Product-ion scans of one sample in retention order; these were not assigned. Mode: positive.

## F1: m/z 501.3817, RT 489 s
499.2935:2 499.3729:2 501.3810:100

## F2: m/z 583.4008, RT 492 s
180.9924:24 219.0069:10 235.0040:21 244.9842:8 262.9978:36 264.0027:19 265.0025:9 267.1561:7 319.0625:6 583.3999:100

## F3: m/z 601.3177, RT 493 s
179.0693:13 259.0369:14 315.0996:37 316.1030:5 471.1804:9 499.2483:10 527.2440:14 545.2552:14 546.2589:4 601.3183:100

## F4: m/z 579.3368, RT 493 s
162.9808:9 180.9917:52 199.0025:10 219.0075:8 235.0017:35 237.0541:9 244.9868:19 262.9975:100 264.0002:10 319.0613:14

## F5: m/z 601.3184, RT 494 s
179.0698:14 259.0370:16 315.0997:38 316.1039:5 471.1815:9 499.2500:11 501.2647:4 527.2438:16 545.2549:17 601.3185:100

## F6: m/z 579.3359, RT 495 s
180.9913:48 199.0018:9 216.9924:7 235.0022:32 237.0549:9 244.9868:18 262.9977:100 264.0016:11 319.0610:14 449.1978:9

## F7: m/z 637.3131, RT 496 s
147.1182:6 337.0275:21 393.0905:31 394.0924:5 525.1866:31 526.1898:8 581.2496:100 582.2525:33 583.2536:6 637.3130:45

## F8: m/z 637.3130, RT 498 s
147.1187:7 337.0270:28 393.0906:38 394.0937:7 525.1867:33 526.1907:8 581.2496:100 582.2529:32 583.2560:6 637.3132:38

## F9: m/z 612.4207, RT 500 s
117.0923:4 180.9908:4 269.1346:3 315.0972:3 317.1742:5 609.3442:12 609.4088:4 609.9146:3 610.3644:4 612.4225:100

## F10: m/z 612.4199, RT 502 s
175.1354:3 209.0608:3 269.1387:4 283.2669:4 331.2155:3 609.3448:10 609.4093:4 609.9122:3 610.3502:10 612.4221:100

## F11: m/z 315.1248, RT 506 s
105.0347:32 149.0611:100 150.0652:11

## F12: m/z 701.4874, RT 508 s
309.2802:2 310.2844:3 337.1125:2 365.1348:3 407.0570:2 659.3008:2 699.4653:3 701.4896:100

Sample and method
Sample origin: Homo sapiens
Instrument: maXis
Preparation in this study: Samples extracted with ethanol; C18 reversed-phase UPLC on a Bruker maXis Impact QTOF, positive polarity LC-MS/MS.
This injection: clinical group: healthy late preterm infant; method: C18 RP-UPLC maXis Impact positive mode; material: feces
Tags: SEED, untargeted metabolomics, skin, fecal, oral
